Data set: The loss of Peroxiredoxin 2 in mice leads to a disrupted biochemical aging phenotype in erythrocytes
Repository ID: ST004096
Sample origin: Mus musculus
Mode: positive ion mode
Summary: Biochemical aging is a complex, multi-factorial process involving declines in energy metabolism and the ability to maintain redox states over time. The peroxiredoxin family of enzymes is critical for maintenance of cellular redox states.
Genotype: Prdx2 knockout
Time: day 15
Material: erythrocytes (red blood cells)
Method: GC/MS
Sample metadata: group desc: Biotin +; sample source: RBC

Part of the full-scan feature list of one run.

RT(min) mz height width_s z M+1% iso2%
3.56 116.1 5.4e5 1 1 12 -
3.56 115.1 4.2e5 1 - - -
3.56 113.3 2.7e5 1 - - -
3.57 73.0 7.7e7 1 1 7 3
3.57 144.1 7.2e7 1 1 12 4
3.57 158.1 2.2e7 1 1 13 4
3.57 59.1 1.0e7 1 1 8 4
3.57 70.1 4.7e6 1 - - -
3.57 102.1 4.3e6 1 1 14 4
3.57 100.1 4.1e6 1 - - -
3.57 71.9 3.3e6 2 - - -
3.57 86.1 2.1e6 1 - - -
3.57 58.1 2.1e6 1 - - -
3.57 114.1 1.9e6 1 - - -
3.57 57.1 1.9e6 1 - - -
3.57 142.2 1.7e6 1 - - -
3.57 56.1 1.7e6 1 - - -
3.57 98.1 1.5e6 1 - - -
3.57 71.1 1.5e6 1 - - -
3.57 55.1 1.3e6 1 - - -
3.57 157.1 1.2e6 2 - - -
3.57 101.2 1.2e6 1 - - -
3.57 156.2 9.7e5 1 - - -
3.57 84.1 8.9e5 1 - - -
3.57 128.1 7.7e5 1 - - -
3.57 64.7 6.3e5 1 - - -
3.57 69.1 5.8e5 2 - - -
3.57 130.2 5.2e5 1 - - -
3.57 99.2 4.6e5 1 - - -
3.57 68.1 4.3e5 1 - - -
3.57 87.1 4.2e5 1 - - -
3.57 85.2 4.0e5 1 - - -
3.57 54.1 3.4e5 1 - - -
3.57 140.4 2.9e5 2 - - -
3.57 143.1 4.4e6 1 - - -
3.66 75.0 7.1e5 4 - - -
3.66 86.0 2.9e5 2 - - -
3.66 72.1 5.0e6 1 - - -
3.66 87.1 3.5e6 1 1 7 1
3.66 58.1 2.8e6 1 - - -
3.66 74.1 6.9e5 2 - - -
3.66 70.0 2.8e5 2 - - -
3.66 71.1 3.6e5 2 - - -
3.66 55.1 3.6e5 2 - - -
3.66 56.1 2.7e5 2 - - -
3.68 73.0 6.4e6 2 - - -
3.68 130.1 4.2e6 1 1 12 4
3.68 158.1 7.9e5 1 - - -
3.68 59.1 5.2e5 2 1 11 12
3.68 116.2 4.2e5 2 - - -
3.70 281.1 1.8e6 1 1 31 13
3.70 265.0 3.6e5 1 1 19 21
3.70 191.1 3.3e5 1 - - -
3.71 86.1 4.1e5 1 - - -
3.72 221.1 3.2e6 1 1 22 12
3.72 263.2 4.2e5 1 - - -
3.72 205.1 4.1e5 1 - - -
3.72 189.1 2.7e5 1 - - -
3.73 220.0 2.7e5 1 - - -
3.89 58.1 1.6e7 1 1 4 -
3.89 72.1 4.2e6 1 - - -
3.89 86.1 4.1e6 1 1 7 2
3.89 115.1 2.9e6 2 1 8 -
3.89 56.1 1.7e6 1 - - -
3.89 69.0 1.5e6 1 - - -
3.89 183.1 1.3e6 1 1 15 2
3.89 100.1 6.7e5 2 1 12 4
3.89 169.1 5.4e5 1 1 15 -
3.89 70.1 5.3e5 1 - - -
3.89 78.1 4.5e5 1 - - -
3.89 198.2 4.4e5 1 1 11 -
3.89 125.4 3.5e5 2 - - -
3.89 84.2 2.9e5 1 - - -
3.89 55.1 2.9e5 1 - - -
3.89 126.0 1.5e6 1 1 7 -
3.89 57.2 1.0e6 1 - - -
3.89 85.1 8.1e5 1 - - -
3.89 71.1 4.6e5 1 - - -
3.91 120.0 2.8e5 1 - - -
3.91 105.1 2.7e5 2 - - -
3.96 75.1 6.7e5 2 - - -
4.04 72.1 2.8e6 1 - - -
4.04 86.1 7.6e5 1 1 12 -
4.04 56.1 6.2e5 1 - - -
4.04 71.1 3.8e5 1 - - -
4.04 70.1 2.9e5 2 - - -
4.04 58.1 7.6e5 1 - - -
4.04 126.1 7.3e5 2 1 9 -
4.07 248.1 2.7e5 1 1 29 16
4.09 146.2 1.5e6 1 - - -
4.09 71.9 9.9e5 2 - - -
4.09 263.2 9.4e5 1 - - -
4.09 264.2 5.2e5 1 - - -
4.09 158.1 4.8e5 1 - - -
4.09 76.1 3.2e5 2 - - -
4.09 261.2 2.7e5 1 - - -
4.09 73.0 1.9e7 1 1 8 5
4.09 147.1 1.5e7 1 1 14 8
4.09 174.1 3.1e6 1 1 15 7
4.09 262.1 3.0e6 1 - - -
4.09 151.1 2.6e6 1 1 15 9
4.09 77.0 2.4e6 1 1 11 5
4.09 100.0 1.7e6 1 1 13 8
4.09 266.2 1.5e6 1 1 27 10
4.09 131.1 1.1e6 1 - - -
4.09 221.1 8.6e5 1 1 23 17
4.09 145.4 7.0e5 2 - - -
4.09 150.1 6.1e5 1 - - -
4.09 133.1 6.0e5 1 - - -
4.09 59.1 5.7e5 1 1 11 17
4.09 168.0 5.5e5 1 1 14 18
4.09 71.1 3.7e5 2 - - -
4.09 117.0 3.6e5 1 - - -
4.09 224.1 3.3e5 1 1 16 10
4.09 135.1 3.0e5 1 - - -
4.09 132.1 2.9e5 2 - - -
4.09 115.0 2.8e5 1 - - -
4.16 207.1 1.5e6 1 1 18 8
4.22 86.1 9.5e5 1 1 12 2
4.32 207.0 1.1e6 1 1 20 15
4.34 130.1 7.3e5 1 - - -
4.35 174.1 6.3e5 1 1 14 -
4.36 72.1 5.2e5 3 - - -
4.36 146.3 4.5e5 2 - - -
4.36 192.2 4.5e5 1 - - -
4.37 73.0 8.8e6 1 1 10 12
4.37 147.1 6.0e6 1 1 16 7
4.37 117.1 5.1e6 1 1 11 3
4.37 191.2 1.1e6 1 - - -
4.37 190.2 9.0e5 1 - - -
4.37 66.0 8.2e5 1 - - -
4.37 145.9 4.4e5 1 - - -
4.37 59.1 4.2e5 1 - - -
4.37 133.1 4.0e5 1 - - -
4.37 131.1 2.9e5 2 - - -
4.37 88.1 2.6e5 1 - - -
4.47 73.0 1.4e7 1 1 9 6
4.47 147.1 2.9e6 2 - - -
4.47 103.1 2.8e6 1 1 11 6
4.47 192.1 2.1e6 1 1 20 9
4.47 77.0 1.5e6 1 1 8 6
4.47 72.1 1.2e6 2 - - -
4.47 272.1 6.8e5 1 1 24 9
4.47 148.1 5.9e5 2 - - -
4.47 188.2 5.3e5 2 - - -
4.47 242.1 4.9e5 1 1 16 7
4.47 56.1 4.8e5 1 - - -
4.47 71.3 3.6e5 2 - - -
4.47 59.1 3.3e5 1 - - -
4.47 191.2 3.1e5 1 - - -
4.47 76.1 2.9e5 2 - - -
4.47 58.1 2.7e5 1 - - -
4.48 100.0 5.3e5 1 - - -
4.48 146.2 3.1e5 2 - - -
4.48 102.0 2.9e5 2 - - -
4.48 149.1 2.7e5 2 1 16 -
4.48 225.2 2.7e5 1 - - -
4.62 147.1 3.9e6 1 1 17 7
4.62 217.1 5.7e5 1 - - -
4.62 146.1 5.4e5 1 - - -
4.62 66.0 4.7e5 2 1 11 -
4.62 72.1 4.1e5 2 - - -
4.70 143.1 2.4e6 1 1 14 6
4.70 188.2 7.0e5 1 1 14 -
4.70 203.2 3.2e5 1 - - -
4.70 101.1 2.9e5 1 - - -
4.71 75.0 9.1e5 1 - - -
4.71 70.0 5.2e5 1 - - -
4.71 74.1 4.6e5 1 - - -
4.71 59.1 3.0e5 1 - - -
4.74 84.2 3.0e6 2 - - -
4.74 197.3 1.1e6 2 - - -
4.74 270.2 5.0e5 2 1 23 -
4.74 196.2 3.8e5 2 - - -
4.74 86.1 1.3e8 1 1 6 -
4.74 73.0 4.8e7 1 1 9 5
4.74 85.1 1.5e7 1 - - -
4.74 198.1 1.5e7 1 1 13 4
4.74 77.0 1.5e7 1 1 12 4
4.74 58.1 1.0e7 1 - - -
4.74 56.1 9.2e6 1 - - -
4.74 72.1 8.7e6 1 - - -
4.74 57.1 5.9e6 1 - - -
4.74 70.1 5.8e6 1 - - -
4.74 127.1 3.9e6 1 1 9 3
4.74 120.0 3.5e6 1 1 11 5
4.74 69.0 2.5e6 1 - - -
4.74 170.0 2.3e6 1 1 10 3
4.74 71.1 2.2e6 1 - - -
4.74 130.1 2.1e6 1 - - -
4.74 197.0 1.7e6 2 - - -
4.74 76.1 1.6e6 1 - - -
4.74 255.2 1.5e6 1 1 16 6
4.74 59.1 1.5e6 2 - - -
4.74 113.1 1.2e6 1 1 16 -
4.74 55.1 1.1e6 1 - - -
4.74 54.1 9.6e5 1 - - -
4.74 143.1 7.5e5 1 - - -
4.74 63.1 7.2e5 1 - - -
4.74 99.1 6.2e5 1 - - -
4.74 100.0 5.4e5 2 - - -
4.74 83.1 5.3e5 1 - - -
4.74 131.2 5.0e5 1 - - -
4.74 68.1 4.4e5 1 - - -
4.74 107.1 4.1e5 1 - - -
4.74 119.2 3.9e5 2 - - -
4.74 104.1 3.3e5 1 - - -
4.74 149.1 3.3e5 2 1 15 15
4.74 81.0 3.1e5 1 - - -
4.74 61.1 3.1e5 1 - - -
4.74 97.1 2.8e5 1 - - -
4.75 126.1 4.4e5 1 - - -
4.76 147.1 1.3e6 2 1 17 5
4.76 115.3 6.9e5 1 - - -
4.76 116.1 4.7e6 1 1 15 -
4.76 190.2 2.8e5 2 - - -
4.78 170.1 3.7e5 1 1 12 -
4.86 55.1 9.2e5 1 - - -
4.86 82.1 8.1e5 1 - - -
4.86 81.2 6.4e5 1 - - -
4.86 83.2 4.4e5 2 - - -
4.86 59.1 3.5e5 1 - - -
4.86 54.2 3.0e5 1 - - -
4.87 75.0 1.0e6 1 - - -
4.87 67.1 9.4e5 1 1 11 -
4.89 73.0 2.7e6 2 1 12 -
4.89 142.6 6.1e5 2 - - -
4.89 70.1 4.2e5 1 - - -
4.90 143.1 1.8e6 1 1 18 8
4.90 72.1 4.7e5 1 - - -
4.90 59.1 2.9e5 1 - - -
4.90 56.1 2.7e5 1 - - -
4.90 188.2 2.7e5 2 - - -
4.93 102.1 1.6e6 1 1 12 6
5.02 72.2 3.1e5 3 - - -
5.02 74.1 2.9e5 2 - - -
5.02 174.2 2.8e5 1 1 17 12
5.03 73.0 2.2e6 2 - - -
5.03 130.1 5.8e5 1 - - -
5.03 188.3 4.0e5 2 1 18 -
5.04 267.1 4.5e5 1 1 21 -
5.09 158.1 4.5e5 1 1 18 8
5.10 86.1 9.9e5 1 1 12 3
5.12 72.1 3.3e5 2 - - -
5.13 191.2 5.0e5 1 - - -
5.32 281.1 3.0e5 1 1 24 19
5.33 92.1 2.0e6 1 1 9 -
5.33 148.2 1.0e6 1 1 17 3
5.33 147.1 9.6e5 2 - - -
5.33 65.1 4.5e5 2 - - -
5.33 91.1 3.1e6 1 - - -
5.33 77.0 4.2e5 4 - - -
5.33 105.1 3.1e5 1 - - -
5.33 90.2 2.9e5 1 - - -
5.43 73.0 5.5e6 1 1 9 9
5.43 221.1 2.1e6 1 1 23 19
5.43 147.1 1.1e6 2 - - -
5.43 248.2 7.6e5 1 1 24 16
5.43 336.2 5.1e5 1 1 30 -
5.43 151.1 4.9e5 1 1 15 7
5.43 72.0 3.9e5 2 - - -
5.43 220.2 3.1e5 1 - - -
5.43 205.1 2.7e5 1 - - -
5.43 225.1 7.7e5 1 1 18 12
5.46 126.1 5.2e5 2 - - -
5.46 71.1 3.1e5 2 - - -
5.46 56.2 2.8e5 2 - - -
5.57 221.2 3.0e6 1 - - -
5.57 225.1 1.7e6 1 - - -
5.57 248.1 9.4e5 1 1 25 13
5.57 207.1 7.5e5 4 - - -
5.57 220.3 4.7e5 2 - - -
5.57 72.1 4.6e5 2 - - -
5.57 191.1 2.7e5 2 - - -
5.57 73.0 6.0e6 1 1 9 -
5.57 222.2 9.0e5 1 - - -
5.57 223.2 5.6e5 1 - - -
5.57 226.1 5.5e5 1 - - -
5.57 77.1 5.3e5 2 - - -
5.57 224.2 4.5e5 1 - - -
5.57 205.1 4.2e5 1 - - -
5.57 336.2 3.5e5 1 1 24 6
5.57 100.1 3.3e5 1 1 12 -
5.57 168.1 2.7e5 1 1 16 -
5.64 148.1 3.8e5 1 - - -
5.65 73.0 3.2e6 1 - - -
5.65 147.1 1.8e6 1 - - -
5.65 151.0 4.5e5 1 1 17 5
5.65 74.1 4.4e5 1 - - -
5.65 174.1 4.4e5 1 1 22 10
5.65 72.0 3.9e5 2 - - -
5.65 77.1 3.8e5 2 - - -
5.65 192.2 3.8e5 1 - - -
5.65 103.1 3.6e5 1 - - -
5.65 281.1 3.6e5 1 - - -
5.71 100.2 3.2e5 1 1 12 -
5.80 211.0 7.0e5 1 1 14 9
5.82 174.2 1.4e6 1 1 15 4
5.83 73.0 1.3e6 2 1 12 -
5.99 147.1 2.9e6 1 1 16 7
5.99 189.1 1.3e6 2 - - -
5.99 171.1 6.0e5 1 - - -
5.99 74.1 3.3e5 2 - - -
5.99 190.2 3.3e5 1 - - -
5.99 73.1 1.2e6 3 - - -
5.99 146.2 4.5e5 2 - - -
6.05 206.8 2.7e5 1 - - -
6.13 100.1 9.5e5 1 1 10 3
6.15 170.2 4.4e5 2 1 19 10
6.19 295.3 1.3e6 1 - - -
6.19 281.9 5.4e5 1 - - -
6.20 296.0 1.8e6 1 - - -
6.20 312.2 9.0e5 1 - - -
6.20 103.0 8.8e5 1 - - -
6.20 269.1 8.0e5 1 - - -
6.20 293.8 5.6e5 1 - - -
6.20 311.2 5.3e5 1 - - -
6.20 293.0 5.2e5 1 - - -
6.20 204.6 4.3e5 2 - - -
6.20 163.2 4.1e5 1 - - -
6.20 180.1 4.0e5 1 - - -
6.20 292.2 3.9e5 1 - - -
6.20 223.1 3.7e5 1 - - -
6.20 122.9 3.2e5 1 1 16 -
6.20 253.1 3.0e5 1 - - -
6.20 268.1 2.9e5 1 - - -
6.20 255.0 2.7e5 1 1 20 18
6.20 299.0 1.5e8 1 1 21 11
6.20 73.0 5.1e7 1 1 8 6
6.20 314.1 1.4e7 1 1 29 14
6.20 133.0 1.1e7 1 1 16 29
6.20 211.1 8.2e6 1 1 14 9
6.20 283.1 8.1e6 1 1 24 16
6.20 207.1 8.0e6 1 1 21 18
6.20 147.1 5.8e6 1 1 14 12
6.20 193.1 5.6e6 1 1 19 23
6.20 191.1 5.2e6 1 - - -
6.20 72.0 4.8e6 1 - - -
6.20 297.3 4.0e6 2 - - -
6.20 91.1 3.9e6 1 - - -
6.20 296.6 3.9e6 2 - - -
6.20 225.1 3.4e6 1 1 21 28
6.20 92.1 2.6e6 1 1 10 1
6.20 59.1 2.1e6 1 - - -
6.20 131.1 2.0e6 1 - - -
6.20 205.1 1.7e6 1 - - -
6.20 115.0 1.6e6 1 - - -
6.20 119.0 1.6e6 1 - - -
6.20 77.0 1.5e6 1 - - -
6.20 189.1 1.5e6 1 - - -
6.20 192.1 1.5e6 1 - - -
6.20 181.0 1.4e6 1 1 19 -
6.20 210.2 1.2e6 1 - - -
6.20 221.1 1.1e6 1 1 25 -
6.20 206.1 1.1e6 1 - - -
6.20 117.0 1.0e6 1 - - -
6.20 137.0 1.0e6 1 1 14 11
6.20 132.0 9.7e5 1 - - -
6.20 282.3 9.3e5 1 - - -
6.20 121.0 9.2e5 1 - - -
6.20 151.1 9.1e5 1 1 14 22
6.20 71.1 9.0e5 1 - - -
6.20 105.1 8.6e5 1 - - -
6.20 190.1 7.9e5 1 - - -
6.20 294.3 7.4e5 2 - - -
6.20 179.0 7.2e5 1 - - -
6.20 102.6 6.7e5 2 - - -
6.20 103.2 6.6e5 2 - - -
6.20 162.2 6.4e5 1 - - -
6.20 177.1 6.3e5 1 - - -
6.20 61.1 5.9e5 1 - - -
6.20 146.1 5.7e5 1 - - -
6.20 57.1 5.6e5 1 - - -
6.20 145.2 5.4e5 1 - - -
6.20 90.1 5.3e5 1 - - -
6.20 167.0 5.1e5 1 1 11 -
6.20 281.1 5.0e5 1 - - -
6.20 116.1 4.9e5 1 - - -
6.20 65.1 4.8e5 1 - - -
6.20 58.1 4.7e5 1 - - -
6.20 183.0 4.6e5 1 - - -
6.20 165.0 4.5e5 1 - - -
6.20 267.2 4.1e5 1 - - -
6.20 89.0 4.0e5 1 - - -
6.20 104.1 3.9e5 1 - - -
6.20 120.1 3.7e5 1 - - -
6.20 55.1 3.6e5 1 - - -
6.20 118.1 3.2e5 1 - - -
6.20 188.2 3.1e5 2 - - -
6.20 255.2 3.0e5 1 1 18 16
6.20 114.2 2.9e5 1 - - -
6.20 78.1 2.8e5 1 - - -
6.20 270.1 2.7e5 1 - - -
6.21 297.7 6.3e6 2 - - -
6.23 70.1 4.5e5 1 - - -
6.23 127.1 3.3e5 1 - - -
6.42 73.1 1.7e6 2 1 11 -
6.42 72.2 4.0e5 2 - - -
6.44 142.2 6.3e5 1 1 14 8
6.46 112.1 8.2e5 1 1 7 -
